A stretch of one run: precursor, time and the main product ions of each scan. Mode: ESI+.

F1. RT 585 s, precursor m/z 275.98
strong (>30%): 165.90 165.94 168.92 177.91 180.93 183.91 193.94 194.93 198.93 201.93 213.92 216.94 234.95
medium (5-30%): 59.07 105.77 127.29 147.91 149.91 156.97 158.92 168.64 184.92 209.93 216.99 233.91 235.96 245.90 252.96

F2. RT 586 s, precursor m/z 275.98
strong (>30%): 150.91 168.92 198.93 213.92 234.95
medium (5-30%): 55.50 59.59 61.85 92.39 106.67 116.95 149.91 160.91 163.90 165.90 168.95 182.90 185.93 186.93 198.47 201.92 202.97 216.94 217.93 231.94 235.95 240.97 243.91

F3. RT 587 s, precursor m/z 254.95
strong (>30%): 168.92 183.91 187.40 198.93 216.94 234.95
medium (5-30%): 51.88 58.60 133.91 144.49 165.90 178.91 180.92 181.91 183.93 184.91 185.93 186.94 187.01 195.93 199.93 201.92 212.02 216.97 232.92 233.90 235.93 252.98

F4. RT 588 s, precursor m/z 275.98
strong (>30%): 152.20 178.92 183.92 198.93 216.94 234.95
medium (5-30%): 70.85 72.06 87.81 92.04 133.92 136.64 143.07 156.97 162.94 166.93 167.92 184.92 186.94 195.91 201.95 204.95 205.91 212.92 213.92 218.93 235.95 236.95

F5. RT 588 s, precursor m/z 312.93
strong (>30%): 60.11 61.11 68.47 116.37 121.10 127.89 137.95 174.93 197.88 210.87 210.89 219.86 230.95 232.94 235.92 237.88 242.91 245.88 246.91 253.92 254.88 255.87 258.90 263.90 276.91 278.93 294.92 312.93

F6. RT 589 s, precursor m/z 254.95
strong (>30%): 100.35 132.90 149.91 151.92 163.42 165.90 168.93 177.90 178.49 180.92 185.93 186.94 198.93 199.92 200.95 210.92 213.92 213.94 214.96 216.93 218.94 222.92 231.93 234.95 234.99 235.94 236.95 252.97

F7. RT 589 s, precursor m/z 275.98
strong (>30%): 198.93 216.94 234.95
medium (5-30%): 59.32 104.88 111.77 116.23 134.94 144.93 168.92 173.38 177.92 178.92 181.92 185.94 199.93 200.93 201.92 205.87 205.90 211.36 212.92 226.90 228.42 235.04 239.94 243.91 253.96

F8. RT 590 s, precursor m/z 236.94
strong (>30%): 66.91 88.16 99.12 116.91 133.90 161.09 165.90 167.92 168.92 173.93 178.94 180.92 181.96 183.91 184.43 185.92 192.91 194.95 198.92 199.94 200.94 201.09 201.92 212.94 217.48 234.94 234.95 234.96

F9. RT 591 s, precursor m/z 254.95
strong (>30%): 133.98 167.92 169.92 180.92 183.91 198.93 200.42 201.92 208.93 212.94 213.92 216.94 228.80 231.42 234.95
medium (5-30%): 130.90 132.91 153.92 182.06 182.91 187.42 194.91 195.45 199.92 201.94 213.70 235.96 243.89

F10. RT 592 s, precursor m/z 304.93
strong (>30%): 95.75 116.97 117.56 141.07 168.92 199.93 202.04 204.87 206.40 207.88 208.91 209.87 212.92 219.98 227.88 230.88 237.88 238.86 239.87 245.89 248.46 255.89 255.91 261.93 263.91 265.91 282.86 296.78

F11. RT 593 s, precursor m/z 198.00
strong (>30%): 120.95 122.95 138.95 140.96 156.96 174.98 176.98
medium (5-30%): 47.79 92.11 102.03 105.95 106.99 130.40 133.42 138.35 139.96 158.97 159.00 162.92 168.03 170.96 171.46 171.98 173.47 175.98 178.92 179.90 185.46

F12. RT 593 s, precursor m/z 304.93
strong (>30%): 114.59 118.46 131.98 168.31 190.93 214.88 227.89 231.27 237.89 238.89 245.90 246.89 263.44 263.90
medium (5-30%): 52.08 73.56 94.67 125.55 157.94 189.77 207.88 211.87 218.90 220.91 222.88 238.92 261.91 263.76

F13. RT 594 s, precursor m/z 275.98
strong (>30%): 168.93 183.91 198.93 208.94 216.94 234.95
medium (5-30%): 68.91 95.04 95.33 152.96 153.91 158.94 160.89 162.92 174.44 175.44 179.41 185.93 191.94 195.91 195.96 200.93 212.92 235.95 237.96 252.96 263.94 271.92

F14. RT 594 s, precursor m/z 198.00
strong (>30%): 49.13 120.95 122.95 138.95 158.97 174.98 176.98
medium (5-30%): 59.87 77.15 96.45 112.96 116.93 117.26 124.91 124.96 128.95 135.95 139.92 145.45 150.78 156.97 157.97 168.93 169.93 171.96 173.46 175.97 192.98

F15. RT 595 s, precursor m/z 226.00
strong (>30%): 71.65 82.19 100.93 102.66 114.92 120.96 122.97 127.03 138.97 140.99 141.95 142.93 146.00 157.95 159.01 163.24 163.94 164.47 164.96 165.42 166.96 167.93 174.99 177.91 178.44 184.97 186.94 212.92

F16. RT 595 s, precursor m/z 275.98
strong (>30%): 198.93 216.94 234.95
medium (5-30%): 133.91 166.43 167.91 168.93 177.92 178.92 180.92 180.94 182.90 183.91 183.94 184.92 185.92 186.92 187.42 191.93 195.92 199.93 201.92 202.91 208.89 213.92 216.90 236.96 255.00

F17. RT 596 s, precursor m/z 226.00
strong (>30%): 97.97 138.96 156.98 157.97 168.92 174.98
medium (5-30%): 91.57 100.95 104.96 107.60 120.96 137.97 138.91 139.89 148.95 155.97 160.91 166.76 166.96 169.45 172.97 175.01 178.95 179.44 182.90 184.99 200.95 205.94

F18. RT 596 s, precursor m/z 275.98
strong (>30%): 165.90 198.93 216.94 234.95 235.96
medium (5-30%): 92.79 107.19 113.85 135.37 145.58 148.56 156.33 157.51 160.90 167.92 168.92 182.94 183.91 185.93 195.91 209.42 213.92 219.94 229.92 230.95 236.95 238.41 252.97

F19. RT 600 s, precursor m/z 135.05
strong (>30%): 57.25 116.93
medium (5-30%): 117.00 117.02 127.62

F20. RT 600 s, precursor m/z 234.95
strong (>30%): 54.38 72.35 132.99 133.92 137.60 150.91 154.81 157.98 158.93 165.91 166.92 168.93 174.90 178.91 180.94 182.90 183.91 186.94 191.93 193.91 198.93 200.92 209.42 213.92 216.94 218.92 234.95 234.99

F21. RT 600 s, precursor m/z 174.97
strong (>30%): 138.95 142.98 156.96 171.76 174.98
medium (5-30%): 52.54 97.97 110.72 116.93 120.95 122.88 124.97 131.97 134.94 134.99 136.94 139.30 139.97 140.96 141.96 152.01 157.26 158.66 158.97 159.97 170.96 174.97

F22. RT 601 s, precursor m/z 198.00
strong (>30%): 120.96 138.96 140.96 156.96 174.98 176.98
medium (5-30%): 46.40 57.43 94.94 102.96 116.93 120.55 121.96 124.61 126.93 128.95 134.96 139.95 140.08 148.96 157.97 158.98 159.98 166.48 170.96 175.97 176.00 179.97

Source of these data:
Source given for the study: Actinomyces
Acquired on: maXis
Dataset: ICBG Stuffs Upload
Keywords: proteomics
